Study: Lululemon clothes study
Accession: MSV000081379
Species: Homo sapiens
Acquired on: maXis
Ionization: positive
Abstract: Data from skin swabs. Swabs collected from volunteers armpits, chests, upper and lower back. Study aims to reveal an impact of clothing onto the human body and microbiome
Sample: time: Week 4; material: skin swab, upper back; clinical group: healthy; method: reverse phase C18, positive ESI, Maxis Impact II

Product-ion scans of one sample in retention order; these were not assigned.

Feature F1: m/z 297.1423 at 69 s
BIG PEAKS (>30%): 215.0181, 279.1051, 297.1410
MID-SIZE PEAKS (10-30%): 139.0521, 141.0926, 175.1104, 192.0809, 245.0586, 254.1415, 261.1225

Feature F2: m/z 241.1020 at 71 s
BIG PEAKS (>30%): 241.1060
MID-SIZE PEAKS (10-30%): 117.0225, 125.0935, 179.1098, 181.0339, 183.1030, 197.0874, 208.9844
SMALL PEAKS (<10%): 124.0843, 169.0268

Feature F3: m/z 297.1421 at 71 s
BIG PEAKS (>30%): 297.1436
MID-SIZE PEAKS (10-30%): 183.1030, 191.0755, 202.8802, 212.9268, 226.0755, 273.1258, 279.1553, 295.1448
SMALL PEAKS (<10%): 98.0618

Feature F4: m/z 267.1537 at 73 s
BIG PEAKS (>30%): 267.1561
MID-SIZE PEAKS (10-30%): 133.1002, 148.9849, 160.0536, 203.0646, 212.9819, 243.0521, 249.1440, 251.0936, 251.1346

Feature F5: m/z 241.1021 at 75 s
BIG PEAKS (>30%): 241.1029
MID-SIZE PEAKS (10-30%): 159.0750, 211.0506, 213.9828, 223.0969
SMALL PEAKS (<10%): 152.9487, 194.8014

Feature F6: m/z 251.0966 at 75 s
BIG PEAKS (>30%): 216.9410, 234.9534, 251.0993
MID-SIZE PEAKS (10-30%): 83.1067, 84.9596, 183.0948, 191.0671, 198.9312, 232.9236, 234.1500

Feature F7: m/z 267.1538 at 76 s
BIG PEAKS (>30%): 267.1574
MID-SIZE PEAKS (10-30%): 166.0856, 184.0961, 205.1132, 223.1180, 244.0251, 249.0562, 249.1483, 251.0685, 251.0976

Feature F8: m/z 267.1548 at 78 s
BIG PEAKS (>30%): 85.0644, 267.1552
MID-SIZE PEAKS (10-30%): 109.1000, 195.0241, 207.0544, 222.0455, 223.1389, 249.0437, 251.0986, 251.2232

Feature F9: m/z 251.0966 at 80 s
BIG PEAKS (>30%): 251.0975
MID-SIZE PEAKS (10-30%): 137.1118, 138.0776, 183.0919, 187.9969, 191.1721, 204.9565, 233.0335, 234.9542, 247.9984

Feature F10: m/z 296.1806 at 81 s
BIG PEAKS (>30%): 183.0993
MID-SIZE PEAKS (10-30%): 144.1083, 183.0575, 184.1002, 202.9429, 255.1590
SMALL PEAKS (<10%): 201.1116, 214.0735, 252.9783, 264.0630

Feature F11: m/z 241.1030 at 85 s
BIG PEAKS (>30%): 241.1033
MID-SIZE PEAKS (10-30%): 159.0726, 183.1019, 201.7784, 203.0648, 205.1274, 213.9685, 225.1493
SMALL PEAKS (<10%): 215.2726

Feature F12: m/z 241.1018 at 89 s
BIG PEAKS (>30%): 113.0604, 241.1051
MID-SIZE PEAKS (10-30%): 125.0935, 137.0954, 155.0694, 163.0761, 164.0847, 187.9722, 196.0656, 221.9238

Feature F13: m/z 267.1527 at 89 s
BIG PEAKS (>30%): 267.1548
MID-SIZE PEAKS (10-30%): 109.0709, 209.1170, 221.0791, 249.1097, 249.1380, 251.1222, 251.1569, 256.9338

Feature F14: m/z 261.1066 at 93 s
BIG PEAKS (>30%): 129.1008, 130.0461, 132.1011, 134.0922, 159.0915, 170.0613, 203.0731, 235.0896, 244.1159, 246.8076

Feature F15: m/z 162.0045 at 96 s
BIG PEAKS (>30%): 162.0076
MID-SIZE PEAKS (10-30%): 126.0018, 143.9963

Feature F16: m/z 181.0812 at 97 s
BIG PEAKS (>30%): 181.0831
MID-SIZE PEAKS (10-30%): 97.9692, 121.0989, 123.0427, 125.0601, 144.9677, 156.1400, 159.9715, 161.9818, 177.9809

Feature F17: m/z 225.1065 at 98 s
BIG PEAKS (>30%): 160.0714, 225.1089
MID-SIZE PEAKS (10-30%): 111.9873, 136.0644, 143.1130, 159.9681, 164.0822, 167.1035, 208.1648, 216.9266

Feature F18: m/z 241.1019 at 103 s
BIG PEAKS (>30%): 195.1461, 223.0997, 241.1042
MID-SIZE PEAKS (10-30%): 97.0310, 105.0364, 145.0513, 213.1008, 223.1651, 225.1091, 237.0047

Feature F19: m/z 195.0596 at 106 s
BIG PEAKS (>30%): 158.9655, 175.9760, 176.9754, 195.0605
MID-SIZE PEAKS (10-30%): 89.0572, 161.0503, 176.9978, 178.9792
SMALL PEAKS (<10%): 111.0828, 176.2085

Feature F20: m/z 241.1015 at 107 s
BIG PEAKS (>30%): 241.1033
MID-SIZE PEAKS (10-30%): 99.0444, 155.0667, 163.9494, 167.1059, 175.8069, 183.0976, 207.0639, 207.1349, 230.0786

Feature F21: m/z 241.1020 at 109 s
BIG PEAKS (>30%): 241.1031
MID-SIZE PEAKS (10-30%): 111.0452, 137.0535, 140.0468, 177.0054, 181.0448, 183.1005, 193.0490, 197.0792, 225.1484

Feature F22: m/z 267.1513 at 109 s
BIG PEAKS (>30%): 139.0541, 185.0919, 193.1320, 196.9897, 214.0181, 219.0555, 226.9899, 238.9130, 249.1192, 254.9140

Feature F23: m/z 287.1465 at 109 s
BIG PEAKS (>30%): 113.0577
MID-SIZE PEAKS (10-30%): 86.0998, 99.0484, 115.0680, 156.1401, 161.9895, 168.0574, 197.0680, 234.0072, 285.1297

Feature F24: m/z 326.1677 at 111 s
BIG PEAKS (>30%): 112.0906, 264.8816, 266.1212, 279.9940, 280.1540, 285.0081, 326.1696
MID-SIZE PEAKS (10-30%): 156.0751, 167.0878, 213.1241

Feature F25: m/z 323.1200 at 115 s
BIG PEAKS (>30%): 138.1074, 304.1252, 323.1223
MID-SIZE PEAKS (10-30%): 125.0932, 156.0774, 197.1093, 215.0471, 219.0666, 264.1721, 303.9030

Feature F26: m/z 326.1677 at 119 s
BIG PEAKS (>30%): 326.1710
MID-SIZE PEAKS (10-30%): 181.0607, 215.1059, 218.1601, 247.1217, 248.1141, 252.1171, 305.0816, 308.1922, 312.1168

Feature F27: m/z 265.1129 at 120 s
BIG PEAKS (>30%): 265.1149
MID-SIZE PEAKS (10-30%): 97.0273, 113.0604, 199.0634, 223.0936, 228.8930, 229.0889, 239.0668, 249.1413, 252.0634

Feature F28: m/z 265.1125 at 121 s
BIG PEAKS (>30%): 265.1132
MID-SIZE PEAKS (10-30%): 97.0332, 133.1072, 197.0455, 210.0712, 219.0524, 239.0606, 247.0457, 253.1586, 257.0678

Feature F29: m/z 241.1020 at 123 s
BIG PEAKS (>30%): 241.1055
MID-SIZE PEAKS (10-30%): 129.0918, 165.0528, 169.0164, 182.0884, 183.0868, 197.0110, 197.1125, 198.0166, 239.0943

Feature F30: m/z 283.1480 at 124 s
BIG PEAKS (>30%): 250.9704, 283.1522
MID-SIZE PEAKS (10-30%): 112.0441, 143.1152, 145.0994, 201.1225, 223.0969, 246.0636, 251.0840, 258.9901

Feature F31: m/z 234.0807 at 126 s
BIG PEAKS (>30%): 108.0933, 110.9758, 113.0582, 174.0343, 175.0736, 189.0930, 193.9934, 206.9853, 215.0620, 225.0913

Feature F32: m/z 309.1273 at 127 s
BIG PEAKS (>30%): 309.1302
MID-SIZE PEAKS (10-30%): 271.1022
SMALL PEAKS (<10%): 115.0746, 210.0452, 241.1064, 248.0452, 255.9738, 293.1720, 307.1235, 307.1689

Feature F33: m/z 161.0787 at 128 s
BIG PEAKS (>30%): 78.9943, 131.0542, 139.0493, 143.0708, 143.9922

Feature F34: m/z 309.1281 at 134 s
BIG PEAKS (>30%): 309.1291
MID-SIZE PEAKS (10-30%): 97.0507, 101.0622, 167.0672, 201.0942, 228.1100, 307.1860
SMALL PEAKS (<10%): 145.0946, 185.0916, 307.0813

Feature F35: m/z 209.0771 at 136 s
BIG PEAKS (>30%): 209.0767
MID-SIZE PEAKS (10-30%): 99.0542, 119.0431, 135.1180, 151.1056, 166.1264, 178.0584, 181.0905, 192.0704
SMALL PEAKS (<10%): 149.0626

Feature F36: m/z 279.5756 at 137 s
BIG PEAKS (>30%): 185.0805, 189.0065, 259.0654, 263.0937, 268.0703, 277.0817
MID-SIZE PEAKS (10-30%): 186.0805, 193.0461, 260.0709, 262.1084

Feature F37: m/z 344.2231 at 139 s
BIG PEAKS (>30%): 133.0841, 327.2020, 328.2080
MID-SIZE PEAKS (10-30%): 94.0705, 177.1114, 187.0860, 195.0770, 205.0904, 268.0713, 275.0782

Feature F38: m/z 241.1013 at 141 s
BIG PEAKS (>30%): 99.0425, 142.0833, 183.0600, 187.0532, 189.1316, 199.1337, 199.1534, 235.1173, 241.1037
MID-SIZE PEAKS (10-30%): 85.0295

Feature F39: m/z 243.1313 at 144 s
BIG PEAKS (>30%): 132.0999, 197.1275, 225.1436, 243.1307
MID-SIZE PEAKS (10-30%): 113.0644, 147.0754, 197.1989, 208.1384, 220.1084, 227.1303

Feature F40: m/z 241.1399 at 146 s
BIG PEAKS (>30%): 94.0664, 99.0451, 151.0752, 156.9895, 165.1294, 203.1495, 217.0465, 218.1628, 232.1005, 241.1401

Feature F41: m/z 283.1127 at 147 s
BIG PEAKS (>30%): 283.1155
MID-SIZE PEAKS (10-30%): 99.0463, 101.0241, 105.0344, 222.0925, 261.0808, 265.1041, 265.1428
SMALL PEAKS (<10%): 121.0461, 162.0559

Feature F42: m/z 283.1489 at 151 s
BIG PEAKS (>30%): 283.1518
MID-SIZE PEAKS (10-30%): 210.1143, 251.0838, 265.1402
SMALL PEAKS (<10%): 111.0429, 160.0787, 182.0642, 213.0952, 227.0795, 281.1249

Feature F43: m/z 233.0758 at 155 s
BIG PEAKS (>30%): 233.0796
MID-SIZE PEAKS (10-30%): 97.0998, 133.0611, 137.0603, 138.1044, 170.0458, 173.1187, 188.0512, 194.0656, 214.1391

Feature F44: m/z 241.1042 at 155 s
BIG PEAKS (>30%): 179.1124, 241.1041
MID-SIZE PEAKS (10-30%): 109.0645, 133.0451, 165.0937, 183.1003, 185.0185, 201.0434, 219.0228, 225.1611

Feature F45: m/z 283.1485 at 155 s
BIG PEAKS (>30%): 109.0999, 127.0500, 225.1109, 265.1419, 283.1526
MID-SIZE PEAKS (10-30%): 174.0712, 199.0942, 252.0728, 260.1196, 281.1425

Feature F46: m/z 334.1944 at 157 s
BIG PEAKS (>30%): 160.1329, 173.1319, 175.0722, 181.0501, 316.1900, 334.1929
MID-SIZE PEAKS (10-30%): 143.0725, 176.1037, 224.1275, 247.1614

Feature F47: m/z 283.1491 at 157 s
BIG PEAKS (>30%): 283.1526
MID-SIZE PEAKS (10-30%): 83.0215, 113.0964, 139.0493, 216.0739, 251.1569, 265.1349, 265.1803, 267.1497, 271.1088

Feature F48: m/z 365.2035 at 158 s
BIG PEAKS (>30%): 121.0420, 219.1498, 247.0458, 253.0510, 261.0955, 302.1255, 308.1646, 311.0896, 348.1949, 363.1986

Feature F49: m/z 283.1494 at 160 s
BIG PEAKS (>30%): 283.1513
MID-SIZE PEAKS (10-30%): 120.9849, 169.0864, 194.0518, 207.2176, 222.0988, 231.0549, 249.0699, 253.0603, 265.1438

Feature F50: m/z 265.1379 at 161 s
BIG PEAKS (>30%): 265.1405
MID-SIZE PEAKS (10-30%): 97.0998, 174.0211, 189.1204, 207.0991, 207.1343, 215.1934, 231.1277, 249.0685, 249.1148

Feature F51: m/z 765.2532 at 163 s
BIG PEAKS (>30%): 765.2563
MID-SIZE PEAKS (10-30%): 249.1094, 276.1421, 295.0912, 410.1532, 412.0793, 461.1584, 572.3147, 601.1786, 603.2098

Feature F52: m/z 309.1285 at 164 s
BIG PEAKS (>30%): 309.1310
MID-SIZE PEAKS (10-30%): 181.0519, 307.1549
SMALL PEAKS (<10%): 189.0739, 209.1542, 226.9746, 265.1426, 279.1751, 294.1410, 299.0660

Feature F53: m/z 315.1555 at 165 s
BIG PEAKS (>30%): 149.0570, 173.1264, 199.0762, 211.0776, 237.1367, 269.2100, 279.1385, 297.1493
MID-SIZE PEAKS (10-30%): 234.0982, 241.0381

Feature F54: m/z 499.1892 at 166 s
BIG PEAKS (>30%): 110.0399, 117.0654, 127.0835, 181.0480, 185.0796, 240.9052, 267.0838, 295.1082, 305.0918, 494.6624

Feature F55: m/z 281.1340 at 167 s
BIG PEAKS (>30%): 281.1368
MID-SIZE PEAKS (10-30%): 123.1166, 138.0364, 160.0610, 165.0910, 210.0506, 227.0764, 243.1481, 263.1407
SMALL PEAKS (<10%): 123.0464

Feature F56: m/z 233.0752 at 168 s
BIG PEAKS (>30%): 217.1377, 233.0782
MID-SIZE PEAKS (10-30%): 166.0598, 196.0570, 197.1293, 203.0618, 215.0591, 215.1380, 218.1424, 223.0851

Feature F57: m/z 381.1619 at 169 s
BIG PEAKS (>30%): 363.1552, 381.1656
MID-SIZE PEAKS (10-30%): 345.1439, 346.1498, 363.0924, 364.1570
SMALL PEAKS (<10%): 107.0884, 300.1501, 327.1349, 330.1445

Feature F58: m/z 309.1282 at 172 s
BIG PEAKS (>30%): 309.1301
MID-SIZE PEAKS (10-30%): 181.0501, 287.0695, 307.1519
SMALL PEAKS (<10%): 128.9809, 149.0942, 164.0768, 182.0507, 236.9742, 293.1035

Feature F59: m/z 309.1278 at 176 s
BIG PEAKS (>30%): 309.1314
MID-SIZE PEAKS (10-30%): 181.0458, 307.1603
SMALL PEAKS (<10%): 123.0394, 172.9930, 195.1046, 271.1414, 272.9875, 275.0941, 307.1094

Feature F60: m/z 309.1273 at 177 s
BIG PEAKS (>30%): 309.1308
MID-SIZE PEAKS (10-30%): 127.1151, 181.0479, 293.1977
SMALL PEAKS (<10%): 96.0918, 242.0968, 271.0160, 271.1512, 275.0808, 298.1713

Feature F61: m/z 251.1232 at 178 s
BIG PEAKS (>30%): 117.1172, 174.0370, 174.9814, 180.0625, 210.0941, 217.1201, 233.0635, 233.0908, 235.0927, 251.1234

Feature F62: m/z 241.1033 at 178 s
BIG PEAKS (>30%): 241.1051
MID-SIZE PEAKS (10-30%): 139.1126, 151.0680, 163.1166, 182.9305, 207.1373, 214.1635, 223.1671, 224.1482
SMALL PEAKS (<10%): 222.1075

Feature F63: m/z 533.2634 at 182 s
BIG PEAKS (>30%): 533.2676
MID-SIZE PEAKS (10-30%): 103.0726, 147.1021, 209.1512, 211.0948, 270.1289, 323.1472, 454.1034, 517.3229, 527.2588

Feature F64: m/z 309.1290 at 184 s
BIG PEAKS (>30%): 309.1319
MID-SIZE PEAKS (10-30%): 139.0492, 149.0943, 237.0886, 245.0977, 263.1050, 291.1205, 299.1694, 307.1515, 307.1931

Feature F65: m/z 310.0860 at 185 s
BIG PEAKS (>30%): 97.0293, 98.0264, 121.0595, 139.0517, 141.0715, 160.0966, 215.0448, 235.1174, 281.0920, 291.1006

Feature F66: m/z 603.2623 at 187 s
BIG PEAKS (>30%): 245.0686, 415.1643
MID-SIZE PEAKS (10-30%): 227.0580, 263.0794, 416.1671
SMALL PEAKS (<10%): 209.0465, 228.0641, 417.1707, 433.1715, 434.1798

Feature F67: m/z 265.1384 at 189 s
BIG PEAKS (>30%): 265.1418
MID-SIZE PEAKS (10-30%): 205.0854, 209.1158, 249.1490
SMALL PEAKS (<10%): 149.0967, 175.0947, 203.1810, 225.1063, 241.1031, 249.0717

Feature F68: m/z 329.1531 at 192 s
BIG PEAKS (>30%): 125.0200, 151.0215, 161.0958, 183.1192, 184.1149, 211.0751, 247.1082, 247.8914, 263.1217, 294.0933

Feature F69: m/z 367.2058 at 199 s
BIG PEAKS (>30%): 367.2072
MID-SIZE PEAKS (10-30%): 98.9869, 103.0705, 133.0840, 163.1141, 329.0090, 334.1838, 357.1061, 365.1792, 365.1867

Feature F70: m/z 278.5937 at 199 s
BIG PEAKS (>30%): 267.0887
MID-SIZE PEAKS (10-30%): 151.0313, 164.9991, 196.0794, 199.0577, 203.1781, 212.9035, 223.1654, 225.0705, 257.1251

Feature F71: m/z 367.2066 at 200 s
BIG PEAKS (>30%): 367.2097
MID-SIZE PEAKS (10-30%): 103.0767, 177.0263, 251.1301, 309.1613, 365.1972
SMALL PEAKS (<10%): 89.0548, 221.1381, 251.0494, 344.1901

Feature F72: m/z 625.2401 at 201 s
BIG PEAKS (>30%): 181.0486, 265.1487, 343.1007, 622.0404
MID-SIZE PEAKS (10-30%): 139.0374, 145.0563, 237.1092, 251.1598, 324.1397, 562.1365

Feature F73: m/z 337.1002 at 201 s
BIG PEAKS (>30%): 97.0645, 123.0438, 136.0433, 270.0570, 285.0688, 289.2229, 293.1445, 317.1788, 318.8941, 335.1817

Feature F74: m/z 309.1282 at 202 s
BIG PEAKS (>30%): 309.1302
SMALL PEAKS (<10%): 186.0248, 205.1243, 214.0615, 236.0830, 245.0400, 258.0967, 279.0353, 307.1543, 307.2090

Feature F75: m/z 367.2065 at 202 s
BIG PEAKS (>30%): 251.1247, 367.2074
MID-SIZE PEAKS (10-30%): 133.0818, 183.0997, 309.1689, 315.0861, 323.2547, 348.0963, 349.1956, 365.1975

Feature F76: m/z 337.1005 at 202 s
BIG PEAKS (>30%): 335.1789, 337.1019
MID-SIZE PEAKS (10-30%): 99.0364, 99.0820, 152.0806, 181.0445, 185.0943, 279.1418, 303.1610, 326.0982

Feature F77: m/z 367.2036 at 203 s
BIG PEAKS (>30%): 251.1260, 367.2076
MID-SIZE PEAKS (10-30%): 133.0950, 135.1020, 207.0972, 243.1608, 253.1723, 295.1426, 365.1393, 365.1959

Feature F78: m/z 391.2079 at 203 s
BIG PEAKS (>30%): 103.0736, 147.1060, 179.0645, 191.0259, 234.1054, 265.0894, 283.9872, 374.8932, 388.6999, 389.1033

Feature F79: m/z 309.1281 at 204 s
BIG PEAKS (>30%): 309.1299
MID-SIZE PEAKS (10-30%): 156.0760
SMALL PEAKS (<10%): 105.0324, 203.0874, 205.1302, 219.0789, 245.1025, 247.0612, 267.1621, 294.1889

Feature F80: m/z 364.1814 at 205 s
BIG PEAKS (>30%): 95.0464, 129.0556, 168.0676, 177.1006, 207.0714, 217.1055, 238.0363, 247.0926, 251.1268, 347.1808

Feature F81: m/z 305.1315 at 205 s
BIG PEAKS (>30%): 113.0597, 156.1101, 180.1401, 193.0212, 288.1944, 289.2129, 305.1325
MID-SIZE PEAKS (10-30%): 95.0833, 267.9146, 286.1133

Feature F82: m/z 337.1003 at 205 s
BIG PEAKS (>30%): 335.1748, 337.1025
MID-SIZE PEAKS (10-30%): 157.0171, 163.0429, 176.0738, 183.1030, 239.0852, 265.1413, 303.1913, 325.1302

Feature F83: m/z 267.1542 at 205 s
BIG PEAKS (>30%): 267.1570
MID-SIZE PEAKS (10-30%): 145.0995, 205.0161, 212.9151, 227.1397, 229.0737, 246.1231, 248.1267, 249.1127, 257.1092

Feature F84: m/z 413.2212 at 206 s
BIG PEAKS (>30%): 413.2242
MID-SIZE PEAKS (10-30%): 103.0755, 129.0694, 133.0876, 134.0902, 177.1140, 178.1146, 245.0623, 313.6742, 411.2182

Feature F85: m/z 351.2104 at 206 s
BIG PEAKS (>30%): 351.2137
MID-SIZE PEAKS (10-30%): 91.0568, 109.0501, 129.0739, 203.1273, 238.1134, 289.0575, 293.1367, 319.0903, 349.1723

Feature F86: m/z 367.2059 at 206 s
BIG PEAKS (>30%): 251.1297, 367.2079
MID-SIZE PEAKS (10-30%): 110.0339, 129.0829, 177.1141, 213.1205, 271.0271, 311.1821, 365.1205, 365.1924

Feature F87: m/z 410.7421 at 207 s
BIG PEAKS (>30%): 89.0584, 103.0744, 148.1113, 167.1010, 195.1076, 251.1413, 317.1616, 394.2274, 409.2200
MID-SIZE PEAKS (10-30%): 131.0680

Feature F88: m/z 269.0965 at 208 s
BIG PEAKS (>30%): 269.0993
SMALL PEAKS (<10%): 100.0777, 111.0409, 119.0824, 197.0707, 217.0028, 225.0825, 251.1221, 251.2042, 267.1003

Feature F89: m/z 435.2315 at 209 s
BIG PEAKS (>30%): 435.2379
MID-SIZE PEAKS (10-30%): 103.0749, 432.7261, 433.2403
SMALL PEAKS (<10%): 166.0904, 207.1083, 253.0979, 284.1311, 413.0901, 425.2481

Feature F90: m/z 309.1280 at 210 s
BIG PEAKS (>30%): 309.1302
SMALL PEAKS (<10%): 123.0394, 179.0751, 183.0302, 211.0686, 269.1382, 273.1783, 285.1327, 291.2042, 293.2093

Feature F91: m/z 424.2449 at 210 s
BIG PEAKS (>30%): 88.0415, 103.0756, 143.1004, 160.9846, 177.1164, 211.0883, 225.1152, 262.8374, 378.0423, 379.8255

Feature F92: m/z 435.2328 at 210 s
BIG PEAKS (>30%): 119.0845, 133.0851, 215.0718, 215.1263, 233.0817, 237.1134, 419.2455, 424.2103, 433.2181, 435.2361

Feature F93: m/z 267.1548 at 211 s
BIG PEAKS (>30%): 267.1566
MID-SIZE PEAKS (10-30%): 127.1061, 147.0780, 156.8848, 163.0505, 230.0996, 245.0307, 246.0605, 265.0666, 265.1477

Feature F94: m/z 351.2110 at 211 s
BIG PEAKS (>30%): 351.2144
MID-SIZE PEAKS (10-30%): 127.0769, 184.0932, 291.1227, 293.1445, 316.9837, 326.9352, 333.2009, 334.2056, 349.1724

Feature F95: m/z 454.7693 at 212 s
BIG PEAKS (>30%): 87.0484, 103.0740, 177.1071, 240.1240, 247.1188, 369.1394
MID-SIZE PEAKS (10-30%): 175.0974, 219.0523, 368.1032, 453.2412

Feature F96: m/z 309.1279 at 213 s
BIG PEAKS (>30%): 309.1296
MID-SIZE PEAKS (10-30%): 102.9710, 130.0324, 233.0725, 245.0513, 249.1659, 263.0675, 265.0957, 275.1996, 292.2075

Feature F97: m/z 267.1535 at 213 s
BIG PEAKS (>30%): 163.1089, 209.1167, 236.1166, 253.0379, 267.1542
MID-SIZE PEAKS (10-30%): 109.1019, 151.0557, 183.1136, 187.0229, 207.1400

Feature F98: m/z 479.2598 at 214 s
BIG PEAKS (>30%): 89.0554, 133.0853, 147.1015, 211.0479, 217.1260, 221.1382, 468.2765, 476.2562, 476.7530, 477.2693

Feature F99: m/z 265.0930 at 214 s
BIG PEAKS (>30%): 95.0852, 99.0682, 163.0709, 187.1184, 201.0858, 229.0754, 241.1001, 246.1043, 247.0859, 253.1046

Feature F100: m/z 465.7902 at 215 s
BIG PEAKS (>30%): 89.0583, 103.0759, 133.0870, 137.0580, 147.1029, 173.0742, 177.1168, 223.0868, 235.1355, 419.2497

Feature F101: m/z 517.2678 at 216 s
BIG PEAKS (>30%): 517.2750
MID-SIZE PEAKS (10-30%): 99.0484, 166.0959, 229.1552, 306.2587, 307.0084, 355.0771, 385.1965, 449.1904, 515.2609

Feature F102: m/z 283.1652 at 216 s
BIG PEAKS (>30%): 107.0498, 283.1659
MID-SIZE PEAKS (10-30%): 95.0465, 175.1054, 187.1185, 189.1015, 189.1251, 200.1016, 205.1131, 241.0817

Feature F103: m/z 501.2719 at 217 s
BIG PEAKS (>30%): 501.2767
MID-SIZE PEAKS (10-30%): 103.0740, 498.7764
SMALL PEAKS (<10%): 89.0602, 134.0855, 165.1144, 194.0547, 244.1309, 345.1100, 498.2572

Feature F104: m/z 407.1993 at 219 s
BIG PEAKS (>30%): 251.1234, 407.2047
MID-SIZE PEAKS (10-30%): 133.0957, 173.0664, 195.0741, 210.1203, 289.1318, 389.1941, 391.1767, 405.1882

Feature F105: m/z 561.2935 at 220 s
BIG PEAKS (>30%): 561.2995
MID-SIZE PEAKS (10-30%): 161.1312, 249.1064, 249.1449, 299.0982, 307.1059, 335.1625, 337.0997, 339.1752, 429.2110

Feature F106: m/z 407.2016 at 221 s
BIG PEAKS (>30%): 84.0516, 151.0386, 251.1241, 289.1586, 293.1353, 407.2039
MID-SIZE PEAKS (10-30%): 191.1085, 284.1483, 340.0928, 373.2485

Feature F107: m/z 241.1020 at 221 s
BIG PEAKS (>30%): 241.1039
MID-SIZE PEAKS (10-30%): 95.0852, 109.1044, 118.0761, 123.0615, 146.0269, 176.0685, 191.1444, 209.1471, 221.1233

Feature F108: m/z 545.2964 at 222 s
BIG PEAKS (>30%): 545.3024
MID-SIZE PEAKS (10-30%): 89.0596, 103.0757, 177.1109, 221.1404, 337.1103
SMALL PEAKS (<10%): 133.0885, 175.1001, 222.1433, 232.1255

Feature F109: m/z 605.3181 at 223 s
BIG PEAKS (>30%): 305.1540, 605.3260
MID-SIZE PEAKS (10-30%): 159.0877, 267.0678, 287.1387, 314.0444, 372.0724, 447.2578, 551.3296, 564.3394

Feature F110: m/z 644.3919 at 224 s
BIG PEAKS (>30%): 327.2003, 627.3714
MID-SIZE PEAKS (10-30%): 133.0842, 165.0896, 213.1203, 269.0894, 302.8632, 322.9758, 345.2001, 620.7056

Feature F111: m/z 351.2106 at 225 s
BIG PEAKS (>30%): 351.2150
MID-SIZE PEAKS (10-30%): 349.1983
SMALL PEAKS (<10%): 151.1001, 155.1390, 211.0221, 227.0050, 229.1494, 317.2148, 333.1077, 333.2012

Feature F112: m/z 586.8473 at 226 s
BIG PEAKS (>30%): 89.0595, 103.0774, 133.0866, 147.1039, 177.1164, 434.0832, 508.7321
MID-SIZE PEAKS (10-30%): 228.1617, 283.1795, 474.1694

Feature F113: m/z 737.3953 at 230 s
BIG PEAKS (>30%): 737.4012
MID-SIZE PEAKS (10-30%): 277.1062, 303.1301, 373.1334, 432.1473, 472.0161, 563.1715, 602.2833, 605.3250, 625.0694

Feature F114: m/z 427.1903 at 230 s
BIG PEAKS (>30%): 427.1931
MID-SIZE PEAKS (10-30%): 139.1104, 145.0996, 168.1090, 182.1531, 223.1239, 253.0998, 296.0844, 381.2360, 391.1135

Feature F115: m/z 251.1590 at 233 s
BIG PEAKS (>30%): 251.1602
SMALL PEAKS (<10%): 93.0746, 121.0990, 187.0261, 210.0888, 232.9576, 233.1673, 233.8947, 234.9619, 247.0241

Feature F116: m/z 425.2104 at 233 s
BIG PEAKS (>30%): 187.0861, 209.0782, 225.1069, 251.1617, 289.1118, 309.1795, 316.1730, 389.1747, 411.1348, 423.2361

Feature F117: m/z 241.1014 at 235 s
BIG PEAKS (>30%): 241.1025
MID-SIZE PEAKS (10-30%): 143.0724, 151.1145, 163.1090, 164.0667, 181.1947, 198.0503, 203.0930, 205.0360, 220.1413

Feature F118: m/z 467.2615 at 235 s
BIG PEAKS (>30%): 133.0870, 251.1567, 465.2368, 465.2701, 467.2653
MID-SIZE PEAKS (10-30%): 105.0753, 115.0361, 275.1502, 303.1611, 390.1489
